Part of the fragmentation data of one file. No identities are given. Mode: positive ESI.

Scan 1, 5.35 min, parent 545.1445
182.042	37
255.058	11
283.089	35
358.121	34
416.127	999

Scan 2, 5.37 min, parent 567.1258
136.940	999
234.917	206

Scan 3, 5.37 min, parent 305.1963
87.940	468
131.015	515
243.113	967
285.123	999
288.182	459

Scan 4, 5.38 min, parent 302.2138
226.045	999
284.330	32

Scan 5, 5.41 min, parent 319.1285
80.948	16
172.999	23
204.009	345
217.084	102
232.040	41
233.020	11
235.081	71
248.035	999
249.110	16
261.073	159
276.029	23
293.056	545
293.099	59
293.136	128

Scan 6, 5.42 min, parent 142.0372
99.412	999
105.179	977
116.157	809
118.978	977

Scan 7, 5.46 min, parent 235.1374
86.993	25
159.051	357
177.061	153
202.056	26
219.083	999

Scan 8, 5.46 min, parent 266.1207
123.053	11
184.985	18
198.052	142
225.063	287
243.073	999
243.094	28
243.112	14

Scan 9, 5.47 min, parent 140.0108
87.048	46
89.946	29
109.047	28
116.070	40
116.090	70
117.074	999
134.071	111
134.096	29

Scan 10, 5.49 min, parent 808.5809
97.065	14
195.065	13
225.102	17
275.788	12
361.154	73
363.170	24
393.180	999
529.197	14
543.212	24
571.207	19
573.222	21
575.202	33
589.217	35
605.249	412

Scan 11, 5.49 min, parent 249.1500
84.930	21
85.028	21
110.060	25
112.076	236
131.907	23
142.086	230
203.835	19
204.123	44
214.107	146
232.097	37
232.118	999
232.146	38

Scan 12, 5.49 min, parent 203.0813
191.077	999

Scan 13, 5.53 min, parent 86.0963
86.060	999
86.096	344

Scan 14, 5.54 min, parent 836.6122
154.841	12
337.235	25
339.250	427
347.139	152
375.133	36
407.160	156
555.176	24
559.207	144
587.202	155
619.228	816
619.489	999

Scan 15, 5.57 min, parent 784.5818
227.118	19
253.133	34
269.128	37
271.108	29
279.113	28
285.123	22
297.123	999
299.139	89
451.212	22
465.229	28
495.203	15
523.234	29
565.244	36
583.255	90

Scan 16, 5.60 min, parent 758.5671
90.022	14
133.952	16
136.020	15
206.025	15
370.013	17
375.008	999
399.657	16
530.843	16
544.465	16

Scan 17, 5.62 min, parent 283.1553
159.998	24
177.024	999

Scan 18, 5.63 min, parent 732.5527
104.992	17
120.003	999
186.995	57
202.006	224
268.998	44
284.009	768

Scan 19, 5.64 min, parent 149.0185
102.055	341
121.966	999
144.982	102
145.097	173

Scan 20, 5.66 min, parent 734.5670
104.992	81
120.966	464
186.995	279
202.969	999
268.998	216
284.972	599

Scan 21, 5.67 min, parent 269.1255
80.948	999
104.992	764
162.951	42
186.995	58

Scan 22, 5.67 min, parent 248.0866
127.032	725
186.106	999
230.095	517
230.140	162
230.157	75

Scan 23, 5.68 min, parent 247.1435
134.060	19
141.000	916
143.089	18
152.070	20
166.048	24
180.065	87
184.097	17
198.076	88
213.021	80
230.047	42
230.103	44
230.114	20
230.140	327
230.158	999

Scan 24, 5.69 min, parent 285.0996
124.938	11
141.993	113
142.948	206
144.009	28
164.930	999
175.981	11
244.896	101
263.013	216

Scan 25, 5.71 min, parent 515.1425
148.004	999
273.018	18

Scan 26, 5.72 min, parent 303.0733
120.003	999
202.006	17

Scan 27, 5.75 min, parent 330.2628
163.016	999
164.019	944
296.061	170
296.150	10
296.294	12

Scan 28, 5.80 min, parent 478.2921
229.047	87
247.058	287
265.068	119
270.073	24
273.036	101
291.047	764
309.058	662
314.063	75
331.043	77
332.074	114
335.037	999
353.047	87
376.012	82
376.063	25

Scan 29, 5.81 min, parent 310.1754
88.076	47
102.091	22
106.086	57
270.279	80
288.289	999

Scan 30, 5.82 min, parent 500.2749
243.065	39
287.054	128
305.064	86
314.803	23
318.771	24
328.084	26
331.044	315
349.054	31
390.982	999
408.901	22

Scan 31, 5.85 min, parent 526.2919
213.000	753
234.981	999
252.992	32
254.026	12
276.008	18

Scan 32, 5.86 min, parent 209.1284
75.945	19
98.961	32
113.985	34
116.972	993
131.995	411
134.959	155
139.988	98
152.969	216
155.011	37
157.975	416
170.980	22
175.985	999
193.996	22
199.001	116

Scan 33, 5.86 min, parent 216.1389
85.028	582
144.102	24
145.049	243
204.123	999

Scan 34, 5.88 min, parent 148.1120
84.081	39
144.102	999

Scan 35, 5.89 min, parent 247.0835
143.089	11
229.980	69
230.140	291
230.158	999

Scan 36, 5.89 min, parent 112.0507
106.111	999
106.114	354

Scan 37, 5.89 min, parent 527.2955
155.032	155
174.091	12
175.095	17
271.077	667
285.092	20
312.103	42
385.067	38
385.108	32
403.119	999
403.212	280
403.244	13
403.303	41
403.356	120

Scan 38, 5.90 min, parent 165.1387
101.060	144
113.071	248
114.074	999
115.058	299
116.090	171
123.145	70
142.867	67
160.080	834
160.133	365
160.152	87

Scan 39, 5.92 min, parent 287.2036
75.076	24
169.090	66
170.103	372
181.090	26
187.114	318
199.101	999
199.114	235
200.107	20
217.124	21
234.123	66
246.110	16
246.122	18
264.077	222
264.133	82

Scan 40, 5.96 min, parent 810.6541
395.196	177
607.264	999

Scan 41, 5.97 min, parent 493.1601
118.123	10
158.071	10
159.050	15
177.061	77
185.043	11
220.067	999
368.070	12

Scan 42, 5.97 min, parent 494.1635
324.325	18
384.964	35
385.003	999

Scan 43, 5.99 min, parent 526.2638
213.000	753
234.981	999
252.992	32
254.026	12
276.008	18

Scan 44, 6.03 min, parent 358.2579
109.842	155
208.212	141
217.083	999
261.073	747
279.083	753
288.789	157
293.099	720
311.145	194

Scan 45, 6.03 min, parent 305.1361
90.948	106
98.084	119
99.948	181
116.951	350
138.053	103
143.998	334
146.014	120
162.008	140
171.993	999
172.030	179
174.956	123
203.983	163
285.065	120
285.106	158

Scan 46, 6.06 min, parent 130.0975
83.060	999

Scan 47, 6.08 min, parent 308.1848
125.107	32
181.065	29
199.076	124
217.086	84
225.055	336
231.065	46
243.065	612
251.033	32
261.076	210
266.081	86
269.044	296
287.055	999
292.060	28
305.065	641

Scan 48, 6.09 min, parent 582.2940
136.940	570
137.944	11
138.938	999
140.936	148
140.942	20
234.917	40
236.915	222
238.913	104

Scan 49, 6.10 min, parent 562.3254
142.948	37
187.973	26
219.945	49
288.860	18
306.977	999
408.926	39
426.804	20
426.935	20

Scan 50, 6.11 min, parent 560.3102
75.089	45
116.870	43
130.878	47
136.120	47
137.147	49
145.028	44
181.009	46
182.050	40
208.911	45
229.034	43
237.796	42
353.651	41
378.451	45
421.108	999

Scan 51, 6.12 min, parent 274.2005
124.087	189
125.084	25
125.090	157
145.084	13
146.060	35
147.063	57
188.070	299
189.074	999
248.148	51

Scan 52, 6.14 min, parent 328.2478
163.016	999
253.097	18
295.057	116

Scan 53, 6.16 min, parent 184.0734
84.081	25
112.076	999
116.070	53
129.102	63
130.050	13
130.086	18
175.086	15
175.108	181

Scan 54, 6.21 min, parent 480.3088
194.069	11
199.021	27
204.063	999
222.073	12
236.079	31
245.089	44
380.094	234

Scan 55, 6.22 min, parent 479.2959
101.996	14
107.882	13
115.142	14
128.026	13
148.081	15
179.079	58
189.034	14
229.980	260
286.997	999
316.970	64
330.987	193

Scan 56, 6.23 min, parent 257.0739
124.037	22
134.019	84
138.052	345
146.019	109
177.061	37
191.076	117
217.056	53
235.066	999

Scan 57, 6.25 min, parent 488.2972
174.997	49
192.024	359
214.006	999
232.016	15
253.998	122
336.985	17
365.030	26
366.014	580
383.000	30
383.041	602

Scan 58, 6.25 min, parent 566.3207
125.021	118
147.003	227
184.094	999
206.076	11
229.006	150
266.097	15
311.008	101

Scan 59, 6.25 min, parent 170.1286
84.081	437
85.084	929
97.028	14
98.096	22
99.100	98
117.110	51
130.086	225
131.089	999
138.992	12
144.065	21
144.121	19
145.105	60
162.076	25
162.131	482

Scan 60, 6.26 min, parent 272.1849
115.042	921
124.087	15
144.081	10
146.060	73
188.071	999
247.144	39
